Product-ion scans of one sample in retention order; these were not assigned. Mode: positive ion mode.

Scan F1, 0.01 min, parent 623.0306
623.0291:999
540.0043:993
558.0142:319
477.9902:228
393.9674:203
373.9752:202
455.9794:200
291.9438:185
475.9924:183
541.0071:179
186.9682:159
353.9514:153
289.9464:147
332.9992:147
352.9522:147
559.0217:137
331.9504:119
415.9767:113
227.9584:110
311.9545:110
538.0159:110
336.9449:106

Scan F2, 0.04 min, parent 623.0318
623.0324:999
540.0050:677
477.9954:433
558.0148:431
289.9433:329
413.9828:304
475.9864:262
269.9338:209
478.9838:188
393.9671:179
294.9380:169
353.9665:162
455.9832:162
125.9906:151
292.9335:148
496.7454:146
287.9624:141
249.8989:139
541.0150:137
331.9474:114

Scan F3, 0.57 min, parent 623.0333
623.0310:999
540.0080:779
477.9900:519
558.0146:396
393.9680:298
351.9674:275
475.9912:261
455.9901:228
457.9825:197
541.0114:184
289.9506:168
413.9743:164
354.9372:161
415.9695:156
477.0085:121
254.9311:119
175.1158:116
101.0535:114
602.1025:114
180.0027:113
267.9472:111
352.7968:111

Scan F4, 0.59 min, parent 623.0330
540.0070:999
623.0308:797
477.9912:317
558.0168:265
393.9702:220
475.9998:215
333.9441:197
311.9483:183
222.2086:165
206.9586:161
287.9473:159
413.9751:159
267.9457:156
369.1105:156
394.9723:156
478.9875:152
355.9699:150
616.2369:150
599.4470:147
351.9471:145
394.8371:145
540.3956:145

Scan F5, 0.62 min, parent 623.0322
540.0063:999
623.0343:939
477.9927:569
393.9626:446
558.0209:388
455.9902:374
353.9588:333
475.9927:186
559.0107:177
210.0529:172
328.8334:165
180.9052:161
518.9764:161
542.0182:161
465.2342:154
290.9187:147
613.1567:147
269.9499:140
395.9734:133
541.0065:131
290.0098:126
411.9743:108

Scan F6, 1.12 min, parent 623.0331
540.0047:999
623.0311:972
477.9919:430
393.9675:353
331.9530:309
558.0246:285
329.9621:278
475.9958:273
415.9741:258
289.9358:242
455.9915:205
309.9543:179
540.9690:172
274.9264:168
478.9981:161
541.0086:159
269.9409:152
436.9849:150
458.9961:143
538.0787:143
521.9612:139
558.0981:139

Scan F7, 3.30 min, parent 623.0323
540.0057:999
623.0303:893
184.1684:339
393.9710:259
291.9386:222
289.9445:213
248.9805:211
475.9901:203
373.9708:196
309.9523:194
186.1212:190
558.0070:188
351.9579:159
436.2162:151
267.9464:146
386.6801:146
173.0884:142
290.9323:142
208.0154:140
364.2538:140
197.1352:136
120.0492:132

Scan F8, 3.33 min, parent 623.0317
623.0338:999
540.0057:662
413.9736:255
289.9466:193
130.0865:188
558.0115:186
228.9290:184
297.1647:184
307.1364:173
373.9716:168
164.9605:162
166.9228:157
477.9950:157
86.0959:144
481.1902:142
256.1579:140
436.6565:140
541.0090:140
240.8244:137
244.9260:128
287.9443:128
334.9429:128

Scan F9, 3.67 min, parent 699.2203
160.0423:999
350.1169:217
351.1111:156
191.0844:130
513.9800:130
349.8049:108
121.8724:102
395.1057:100
301.1181:97
302.1711:93
397.1908:91
162.0401:90
454.1914:90
159.8417:88
460.2738:87
478.0292:87
526.9542:85
572.0096:85
401.1942:84
667.3043:78
352.1212:76
471.4157:76

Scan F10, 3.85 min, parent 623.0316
623.0333:999
540.0042:977
477.9893:311
602.0096:255
455.9827:251
540.0715:251
541.0068:244
475.9898:240
415.9650:229
309.9559:227
373.9650:219
558.0174:219
329.9552:204
542.0161:195
351.9601:159
184.1574:157
288.9330:157
466.7745:154
393.9702:148
429.0217:144
516.7506:144
125.9883:141

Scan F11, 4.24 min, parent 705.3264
357.2160:999
329.2197:459
644.0104:263
286.1753:245
258.1461:221
358.2217:212
455.1069:186
359.2139:184
104.1157:179
133.0619:158
579.0513:158
197.1155:149
312.2011:149
546.7535:147
155.1147:142
228.1324:142
406.8197:140
595.8897:137
468.2230:135
661.0083:135
453.2344:133
523.2043:133

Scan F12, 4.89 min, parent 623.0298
623.0297:999
540.0031:741
393.9695:264
475.9938:212
477.9925:210
219.9502:175
558.0185:175
541.0186:171
455.9871:167
456.0525:157
146.1016:152
168.0027:142
244.9192:142
333.9516:138
226.9776:136
290.0063:134
520.0268:134
310.0059:132
289.9473:128
456.9852:126
231.9187:124
340.1683:119

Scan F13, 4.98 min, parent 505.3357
505.3353:999
95.0876:123
158.0924:123
58.8967:109
375.2245:107
413.2399:107
121.0728:101
411.6897:99
123.1177:98
262.1609:95
345.1658:95
82.9417:91
321.0402:90
262.9052:88
339.2199:88
358.1636:87
323.1128:85
204.1742:82
263.0822:82
432.2932:82
341.1631:80
415.2628:77

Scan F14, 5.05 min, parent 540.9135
379.0318:999
354.9438:973
381.0339:939
352.9487:571
540.9123:524
153.0015:406
210.0665:380
382.0357:316
355.9472:289
380.0349:287
538.9167:279
202.9538:270
353.9486:211
444.9312:210
200.9549:172
154.9977:156
347.7888:144
461.9511:141
74.0633:131
122.0326:125
271.0013:125
203.9497:117

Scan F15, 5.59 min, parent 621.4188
621.4169:999
540.0039:508
477.9857:224
457.9821:215
475.9908:192
602.0289:185
455.9857:163
559.0176:143
426.1689:103
308.9047:101
541.0117:100
471.2169:98
227.9282:95
245.9359:95
558.0922:92
177.0147:89
393.9640:89
412.0887:85
414.9425:85
310.2127:83
476.9995:83
290.9299:82

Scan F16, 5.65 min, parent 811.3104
425.1378:999
426.1406:206
427.1402:124
409.1606:98
428.1457:39
410.1677:37

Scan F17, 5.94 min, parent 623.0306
540.0074:999
623.0350:702
558.0181:471
477.9842:439
475.9917:337
541.0159:287
478.9926:269
333.9466:226
415.9803:176
251.1588:152
317.0281:152
332.9460:152
309.9224:150
291.9414:148
455.9836:141
558.1677:141
332.0132:139
204.9733:137
245.9427:135
246.9239:130
540.1548:130
434.7060:126

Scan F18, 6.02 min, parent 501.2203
409.1762:999
410.1788:401
331.1390:110
350.2252:110
358.9955:101
381.0172:101
127.0728:94
411.1670:94
309.1320:91
277.2182:88
411.1938:88
276.9237:86
314.0937:84
439.1935:83
191.0015:79
246.9278:79
309.0831:79
100.9477:76
250.2901:76
264.8293:74
412.1818:72
379.2771:71

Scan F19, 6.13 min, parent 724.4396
437.1936:999
438.1967:285
130.9979:109
437.2576:59
273.8526:58
370.1309:54
309.1775:52
402.4933:52
597.9977:52
294.1260:51
709.0533:51
219.0023:50
313.0869:50
253.0715:49
409.1526:49
543.4863:49
281.1407:48
347.2666:48
531.0004:48
439.1887:46
332.1943:43
627.0164:43

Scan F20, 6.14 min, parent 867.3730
453.1678:999
454.1732:294
455.1662:154
438.1949:103
437.1946:97
456.1723:74
453.2417:49
353.3271:45
415.2074:45
451.3702:43
176.0403:40
115.0366:38
262.1352:37
454.2423:36
151.0054:36
460.9907:36
135.0250:35
456.9281:34
457.8549:34
472.0160:34
865.5966:34
679.8252:33

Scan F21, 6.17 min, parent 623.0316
540.0087:999
623.0350:661
477.9884:656
558.0128:445
475.9918:341
438.1911:296
541.0182:265
283.0170:214
413.9786:211
394.0358:208
478.9838:208
115.9895:205
125.9928:180
333.9430:180
436.7226:180
311.9449:169
227.1188:166
289.9492:166
290.9437:163
415.9732:163
621.4026:163
349.9691:158

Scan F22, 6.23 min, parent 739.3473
437.1937:999
737.5005:492
438.1946:441
335.2188:148
348.2411:139
328.2926:133
115.0365:129
460.2180:124
644.0095:108
123.1153:106
324.1449:100
277.1417:98
327.0548:97
266.2511:95
273.1324:95
237.1854:91
398.3838:91
336.2823:87
301.1489:86
403.2189:86
451.2810:84
701.2139:84

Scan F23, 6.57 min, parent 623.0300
540.0038:999
623.0322:715
558.0148:481
475.9922:438
415.9719:343
393.9711:294
373.9702:260
287.9456:225
477.9902:218
331.9497:211
455.9983:178
266.9426:175
413.9739:170
539.6603:168
334.0045:163
479.0031:161
164.9381:159
141.1303:156
182.1156:156
185.9773:152
229.0279:152
549.7274:152

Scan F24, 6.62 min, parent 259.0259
131.0025:999
149.0150:375
167.0791:235
183.0986:186
221.0218:138
123.1219:136
140.1119:134
167.0200:134
217.0824:131
207.0357:129
213.0160:127
151.0199:115
173.8814:110
185.0242:110
223.0460:108
226.0174:108
182.1074:106
231.0900:101
190.0382:94
143.0828:90
206.1043:90
182.9641:85

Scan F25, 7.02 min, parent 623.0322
540.0095:999
623.0294:671
477.9916:298
475.9915:274
184.0789:265
352.9398:262
274.9388:232
347.2105:214
120.0838:204
331.9693:202
224.9816:192
414.9706:192
448.6708:190
551.3920:183
467.1950:180
302.9349:177
457.0251:177
250.9033:171
251.1238:171
374.9492:168
380.9275:162
223.1546:159

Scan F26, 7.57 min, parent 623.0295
623.0340:999
540.0049:981
477.9863:450
393.9695:440
413.9842:380
395.9673:334
167.9745:257
415.9959:253
140.0790:236
269.9387:229
455.9803:229
206.9671:225
365.3732:225
541.0056:225
155.0057:218
196.8642:218
268.9207:218
336.4173:218
323.2483:211
394.9790:211
450.1585:211
86.0939:204

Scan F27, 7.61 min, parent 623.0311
540.0074:999
623.0284:760
477.9916:508
558.0159:424
457.9816:266
558.0523:249
167.9992:239
123.9993:232
620.9784:232
81.0714:229
145.1304:229
333.9491:229
281.9312:219
311.9484:215
478.9860:215
268.9993:209
351.9589:209
479.2645:205
149.0964:198
246.9240:198
343.2223:192
353.9612:192

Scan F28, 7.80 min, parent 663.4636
663.4630:999
204.1372:147
242.2835:147
177.1152:126
297.2466:122
123.1222:114
338.7293:112
495.2530:107
479.3381:105
503.2253:105
213.0480:101
265.1754:99
358.8898:99
261.1382:95
366.2903:95
528.2187:95
299.9946:89
344.2466:89
613.3680:89
230.1664:87
331.2239:87
661.4436:87

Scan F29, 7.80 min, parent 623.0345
540.0094:999
623.0363:887
558.0239:560
184.0739:434
620.4401:346
415.9703:291
477.9934:266
289.9438:239
205.0100:198
220.9628:192
195.0084:189
333.9464:187
242.1369:176
541.0003:176
124.9973:173
226.9719:168
482.3588:168
349.9609:159
403.1792:159
542.0133:151
619.4429:151
393.9718:146

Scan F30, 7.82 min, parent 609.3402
609.3395:999
467.3721:276
468.3794:222
184.0678:141
601.2195:81
471.1263:80
179.0703:77
219.1346:77
469.3868:75
199.0541:74
265.0686:68
607.2001:68
441.1450:63
272.9978:59
525.3124:59
86.0921:58
217.0708:54
450.4328:54
302.1468:53
339.2379:53
491.3632:53
587.6303:53

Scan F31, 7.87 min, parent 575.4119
575.4122:999
573.3624:174
222.8907:115
343.2301:105
487.2566:105
167.0382:100
195.0862:98
159.0460:95
454.7889:95
520.5262:93
85.0990:87
446.8668:85
133.0871:84
278.2053:82
301.1388:82
567.6423:82
123.1221:80
97.0985:79
278.1390:79
514.6066:77
313.2768:74
298.1624:72

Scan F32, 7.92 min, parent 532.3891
532.3864:999
108.0835:221
369.3239:208
129.0589:205
327.2489:190
264.1663:187
279.2337:184
413.1060:184
207.1014:181
274.0233:175
177.1336:169
196.1452:169
306.8640:156
400.9708:147
115.0322:144
362.2678:144
530.0519:132
493.2154:129
124.1143:126
230.0879:126
352.2625:126
129.1086:123

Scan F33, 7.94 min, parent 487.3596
487.3597:999
138.0701:78
133.0849:71
149.1327:66
466.2462:66
371.1677:59
485.3582:59
113.9666:57
254.8293:57
384.3339:56
258.0380:52
228.2584:50
197.1907:48
316.8119:46
184.0683:45
258.2807:45
357.3061:45
278.1388:44
453.9115:43
207.0014:42
325.7621:42
323.2161:41

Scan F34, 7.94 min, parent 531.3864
531.3876:999
103.0414:111
252.1487:109
329.1541:106
489.2373:97
116.1371:94
386.0153:92
178.1219:90
124.0833:88
231.0962:88
258.2807:82
331.3142:82
432.5035:78
177.1258:76
123.0911:71
242.1399:71
489.3032:69
307.2578:66
441.3329:64
460.1328:59
464.1668:55
487.3265:55

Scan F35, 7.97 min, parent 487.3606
487.3594:999
359.0253:114
403.0634:114
217.1381:105
124.9973:103
164.9329:103
311.2498:103
363.3091:101
244.1732:98
199.1355:95
175.0946:92
127.0682:90
484.3734:90
259.0608:88
373.3538:83
273.0897:70
396.3629:70
485.3582:70
271.0667:65
424.2014:65
275.1203:64
234.8797:62

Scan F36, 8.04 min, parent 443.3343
443.3374:999
300.2910:191
364.3030:163
370.3338:156
123.0802:151
368.3473:142
223.0600:140
123.1310:137
164.9331:135
341.3211:135
362.7529:135
202.1089:114
424.4190:114
313.9459:105
201.0647:100
345.1511:98
266.1315:93
319.0808:93
382.3106:93
215.9596:91
284.1653:88
247.1646:86

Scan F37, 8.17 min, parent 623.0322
623.0303:999
540.0063:836
477.9876:403
250.9100:360
291.9380:339
541.0068:304
243.1651:282
331.9553:272
558.0032:261
353.9626:247
393.9648:244
225.0326:237
415.2263:226
409.0159:222
135.1151:215
138.0492:212
135.0273:208
539.7207:205
197.0848:191
235.1603:191
341.3063:191
484.4176:191

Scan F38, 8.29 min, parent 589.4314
589.4308:999
427.2452:161
333.1879:144
106.0495:135
164.9306:123
449.0338:123
447.3546:120
253.1854:118
278.1358:113
146.0466:111
309.3209:104
587.3997:101
497.2727:99
152.1560:96
184.0631:96
571.3665:89
256.2596:87
531.1884:87
370.0851:84
575.6938:84
344.6785:82
247.1396:79

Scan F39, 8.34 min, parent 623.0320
623.0272:999
540.0060:616
558.0162:406
457.9820:401
393.9667:351
146.9366:347
477.9840:342
123.0117:337
497.2739:328
265.2757:319
411.9902:310
176.0716:296
177.0279:278
335.2043:274
413.9729:274
185.0729:269
274.9290:269
125.9927:264
491.3015:264
289.9495:260
541.0535:260
191.9585:255

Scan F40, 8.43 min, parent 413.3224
413.3232:999
184.0760:215
95.1089:173
86.0977:151
323.3344:131
161.0503:125
124.9952:107
145.0590:107
264.2778:107
298.2655:105
217.1706:103
310.3110:103
313.2488:101
207.0188:93
261.1577:91
373.1276:91
397.4208:89
265.2696:85
119.0841:72
405.3178:62
177.1630:60
410.4668:56

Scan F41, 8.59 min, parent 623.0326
623.0317:999
540.0099:806
119.0886:532
475.9933:483
329.1584:478
558.0239:467
393.9767:414
271.9254:392
309.9543:365
128.1081:344
620.3666:338
142.9358:328
481.4565:328
434.1887:322
236.1340:317
574.8171:311
92.0097:301
602.0253:301
365.9899:290
415.9701:290
237.1615:285
326.2724:279

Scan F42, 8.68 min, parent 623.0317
623.0380:999
540.0054:711
455.9854:392
331.9557:316
353.2641:316
369.3669:312
422.0679:308
477.9912:292
490.3010:276
558.0425:272
185.9912:252
311.3102:232
333.1665:232
190.2141:228
272.0107:228
415.9740:224
476.0056:220
269.9949:216
477.0005:216
143.0000:212
393.1726:212
502.4908:212

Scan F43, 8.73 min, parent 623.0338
623.0285:999
540.0077:704
125.9861:595
393.9742:585
621.3087:362
346.1784:357
247.9339:352
247.9986:347
416.9861:347
558.0170:342
477.9838:336
415.0522:326
440.3816:326
541.0283:326
291.9448:311
415.9780:300
501.1364:295
237.9854:280
311.0012:280
364.8076:280
164.9586:269
191.9670:269

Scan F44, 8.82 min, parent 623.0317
558.0197:999
475.9999:984
623.0368:953
540.0060:929
264.2699:921
331.9519:787
477.9951:653
115.9596:511
209.9724:504
229.9225:496
419.0266:480
309.2756:456
288.0117:449
311.2889:449
617.5013:449
329.9594:433
212.0919:425
228.0005:425
593.6361:417
441.4004:409
522.2061:401
115.0772:393

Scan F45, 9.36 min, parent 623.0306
623.0265:999
540.0038:676
477.9955:555
558.0218:429
382.1707:338
578.1528:328
135.0435:323
146.1572:323
105.0387:308
352.0207:308
116.0666:303
181.0791:303
349.9576:298
371.4095:293
340.3706:288
435.2576:283
620.4649:278
242.2825:273
252.2817:273
312.3138:273
541.0042:273
169.1076:268

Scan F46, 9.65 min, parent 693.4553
693.4506:999
211.0951:222
691.4691:189
691.4297:167
690.4915:157
53.0075:153
367.3269:149
139.0646:135
209.0802:135
691.5120:135
265.0785:131
131.0312:129
505.3474:127
551.4674:123
375.2077:121
567.3062:119
204.0918:113
184.0768:111
579.4101:111
522.4236:107
105.0814:103
286.3170:97

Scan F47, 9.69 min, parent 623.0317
623.0308:999
540.0088:747
455.9879:498
393.9713:414
477.9871:382
311.2941:326
620.3782:280
436.7682:277
124.0856:259
282.2865:256
478.9902:249
541.0116:249
163.1483:245
413.9778:238
184.0773:235
487.8317:228
621.3642:228
316.9431:224
395.9795:217
277.2248:214
351.2303:214
354.9431:214

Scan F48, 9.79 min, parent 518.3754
361.1927:999
362.1957:312
305.1329:260
417.2592:233
516.3677:142
249.0717:133
474.3210:133
473.3099:120
515.3475:114
469.3557:86
516.4715:79
239.1770:73
285.8166:71
418.2619:71
183.1285:70
80.9481:69
350.1104:66
229.0224:64
188.9087:62
347.1375:59
363.1956:59
459.2602:57

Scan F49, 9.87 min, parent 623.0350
623.0367:999
540.0087:619
477.9928:393
393.9708:280
331.9608:259
352.9472:223
558.0203:210
617.1456:207
621.4390:199
356.3153:189
394.0597:189
475.9939:173
621.4223:168
221.1197:165
246.9147:165
183.1312:163
383.3141:157
125.9906:152
351.9595:152
394.9678:152
415.9815:149
166.0276:144

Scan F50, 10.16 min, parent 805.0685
184.0747:999
175.1323:754
117.0929:422
186.1246:383
291.2156:294
215.1441:290
233.1726:283
777.5310:143
650.4258:140
115.0727:138
185.0798:138
267.0104:136
331.7198:130
273.1820:126
87.0149:123
214.1404:123
258.1658:121
284.9899:121
302.7034:121
223.1518:119
767.4812:119
173.1170:117

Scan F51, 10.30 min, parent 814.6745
184.0742:999
264.2712:509
616.6003:354
604.6099:171
797.6703:147
617.6066:142
265.2724:115
252.2706:111
282.2840:102
250.2571:93
248.2484:92
635.6187:87
136.0641:85
618.5968:81
634.6106:80
253.2644:78
796.6606:77
618.6393:74
261.2283:72
186.1265:70
135.1197:65
449.3116:64

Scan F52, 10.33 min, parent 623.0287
623.0369:999
511.2604:453
567.3279:366
123.0890:282
189.1106:257
506.3383:221
99.0869:210
127.1512:210
153.0568:199
227.8892:199
581.3735:199
620.5200:199
286.3103:192
440.8989:185
241.1450:181
367.3329:181
299.0142:177
607.4283:177
280.2880:174
385.3362:174
456.1931:174
239.1551:170

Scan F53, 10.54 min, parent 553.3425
497.2816:999
498.2808:590
550.6276:461
551.6252:276
441.2050:256
264.2750:142
268.3088:140
184.0791:134
256.2784:125
499.2866:118
117.0945:116
218.2526:114
235.0435:114
137.1048:112
169.1358:112
184.8879:112
280.2978:110
550.4919:110
195.1277:108
474.4847:108
313.1957:106
140.9556:105

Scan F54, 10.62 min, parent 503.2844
503.2805:999
457.2807:377
411.2769:261
165.0301:206
103.0556:204
184.8888:184
443.3192:184
230.0913:179
280.2882:176
261.1513:171
417.2217:171
308.3288:165
96.9223:160
140.1216:160
160.0353:160
406.1707:160
399.2386:154
482.4509:154
133.0620:149
157.0270:149
501.3621:149
82.9490:146

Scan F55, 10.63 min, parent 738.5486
738.5491:999
599.5091:59
735.4490:48
164.0084:45
736.4633:39
576.5076:38
117.0972:36
600.5004:36
484.3304:34
394.9875:33
247.2334:33
127.1065:28
260.1277:28
569.3055:28
260.1693:26
481.2075:26
145.9626:26
369.3490:25
137.1352:25
142.9476:25
157.1242:25
233.2014:25

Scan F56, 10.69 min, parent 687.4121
687.4117:999
685.4302:263
619.5148:205
315.3025:155
157.0789:142
292.1785:132
361.3071:132
518.8032:130
389.2396:127
245.1026:115
684.4598:115
422.2256:113
134.0977:111
388.1501:111
660.9457:111
569.3712:107
620.5311:107
205.1406:105
287.1378:105
549.4864:102
284.2583:100
592.3564:92

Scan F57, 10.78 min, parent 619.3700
619.3639:999
617.4999:485
540.0073:408
559.5264:404
144.0808:323
558.0104:323
122.1072:319
199.1494:293
490.2928:293
445.2332:272
455.9865:268
270.2751:264
573.3557:264
380.3961:259
517.9890:259
534.3348:259
616.6212:255
264.2650:242
314.9078:242
617.5952:230
366.2589:225
249.1714:221

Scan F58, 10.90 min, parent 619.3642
619.3668:999
478.0034:759
616.5759:679
617.5573:486
118.0188:480
183.0605:433
264.2767:433
264.3208:426
527.3540:420
539.9902:413
559.5151:413
454.3805:400
478.9843:393
473.2589:386
485.0198:386
486.3297:386
258.2704:380
291.9302:373
455.9879:373
363.2665:353
355.3614:326
616.6642:326

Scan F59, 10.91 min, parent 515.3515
515.3517:999
513.4077:308
336.8067:208
136.0544:173
318.1889:165
256.2662:163
513.5045:158
283.2534:155
144.1020:147
212.0650:147
206.9351:142
475.3802:142
318.7916:132
430.3307:132
161.1305:130
234.2185:130
451.2799:130
452.4758:127
415.3059:122
470.3142:122
475.2805:117
308.7990:114

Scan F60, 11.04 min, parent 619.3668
619.3616:999
475.9792:389
97.0670:289
540.0081:289
92.0552:273
350.9503:273
441.1862:273
262.2602:265
393.0098:265
616.5851:261
264.2598:253
463.2589:253
373.9682:237
288.9394:225
558.0157:217
561.3835:217
456.0268:213
341.1147:209
493.5153:209
167.9357:205
413.9789:205
574.3483:205

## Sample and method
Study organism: Homo sapiens
Instrument: maXis
Preparation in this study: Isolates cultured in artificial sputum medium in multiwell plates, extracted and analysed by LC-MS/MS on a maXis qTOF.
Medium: artificial sputum medium
Material: culture
Data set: CF Strains ASM Media
